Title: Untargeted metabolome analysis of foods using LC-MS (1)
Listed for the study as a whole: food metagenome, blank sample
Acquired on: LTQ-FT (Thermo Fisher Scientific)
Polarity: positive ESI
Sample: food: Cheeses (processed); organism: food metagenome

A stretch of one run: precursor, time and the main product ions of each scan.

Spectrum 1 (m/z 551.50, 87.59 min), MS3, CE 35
mz_array = [209.396, 210.577, 211.300, 225.299, 239.194, 267.228, 318.412, 399.843]
intensity_array = [126, 107, 137, 98, 421, 999, 163, 146]

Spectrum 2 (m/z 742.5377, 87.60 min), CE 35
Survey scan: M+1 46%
mz_array = [601.068, 601.673]
intensity_array = [82, 999]

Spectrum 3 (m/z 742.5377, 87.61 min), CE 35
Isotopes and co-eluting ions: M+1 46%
mz_array = [601.663, 602.590]
intensity_array = [312, 999]

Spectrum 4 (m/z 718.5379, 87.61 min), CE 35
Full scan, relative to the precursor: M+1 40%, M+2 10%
mz_array = [576.910, 577.586]
intensity_array = [300, 999]

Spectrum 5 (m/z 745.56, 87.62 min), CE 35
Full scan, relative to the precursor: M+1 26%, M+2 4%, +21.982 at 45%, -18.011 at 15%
mz_array = [602.711, 603.685, 604.676]
intensity_array = [46, 190, 999]

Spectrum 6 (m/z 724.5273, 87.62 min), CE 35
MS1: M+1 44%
mz_array = [361.318, 364.336, 664.560, 665.491, 706.548]
intensity_array = [135, 999, 39, 37, 140]

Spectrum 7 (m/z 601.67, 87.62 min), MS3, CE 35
mz_array = [173.222, 175.024, 176.834, 181.159, 199.177, 205.391, 217.388, 223.121, 230.997, 237.221, 245.279, 247.238, 263.196, 265.235, 283.244, 307.524, 319.403, 337.398, 339.451, 509.494, 527.433, 528.062]
intensity_array = [100, 163, 77, 92, 156, 92, 152, 108, 82, 89, 219, 643, 785, 999, 80, 94, 533, 114, 146, 398, 263, 74]

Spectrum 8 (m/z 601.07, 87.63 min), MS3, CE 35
mz_array = [175.042, 177.197, 189.240, 190.905, 203.079, 205.218, 207.287, 212.959, 245.183, 247.323, 263.308, 265.265, 273.367, 277.277, 317.442, 319.364, 321.419, 337.511, 339.435, 509.420, 527.638, 545.741]
intensity_array = [114, 65, 185, 82, 120, 75, 138, 66, 188, 170, 388, 999, 81, 139, 162, 535, 179, 57, 173, 78, 462, 79]

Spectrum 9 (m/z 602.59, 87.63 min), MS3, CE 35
mz_array = [175.183, 176.146, 188.342, 204.379, 213.173, 245.291, 247.520, 263.235, 265.330, 266.315, 284.404, 302.231, 306.473, 317.110, 319.608, 320.249, 322.274, 509.659, 527.600, 528.588, 545.419, 583.184]
intensity_array = [114, 171, 218, 78, 105, 199, 228, 528, 999, 304, 230, 99, 119, 82, 184, 411, 810, 105, 147, 436, 211, 158]

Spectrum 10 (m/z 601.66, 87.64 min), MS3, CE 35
mz_array = [171.191, 189.328, 206.880, 217.376, 219.296, 221.235, 245.390, 247.416, 249.383, 261.266, 263.257, 265.313, 266.419, 277.351, 301.586, 313.772, 319.314, 321.389, 336.585, 339.452, 509.250, 527.738]
intensity_array = [103, 98, 161, 100, 161, 144, 85, 388, 196, 93, 999, 982, 263, 86, 84, 112, 753, 86, 124, 93, 268, 656]

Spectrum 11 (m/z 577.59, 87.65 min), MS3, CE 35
mz_array = [179.153, 180.867, 191.153, 195.277, 209.096, 219.223, 222.987, 237.200, 239.165, 239.962, 252.000, 264.721, 265.328, 267.035, 274.949, 313.408, 323.372, 342.815, 502.908, 503.714]
intensity_array = [81, 132, 148, 223, 117, 195, 178, 690, 890, 89, 109, 688, 999, 350, 129, 62, 192, 93, 44, 732]

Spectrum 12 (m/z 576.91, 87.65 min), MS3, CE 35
mz_array = [209.201, 237.365, 239.237, 249.392, 265.148, 267.043, 285.189, 313.377, 323.648, 485.714, 517.274]
intensity_array = [55, 316, 90, 89, 999, 242, 296, 382, 167, 116, 101]
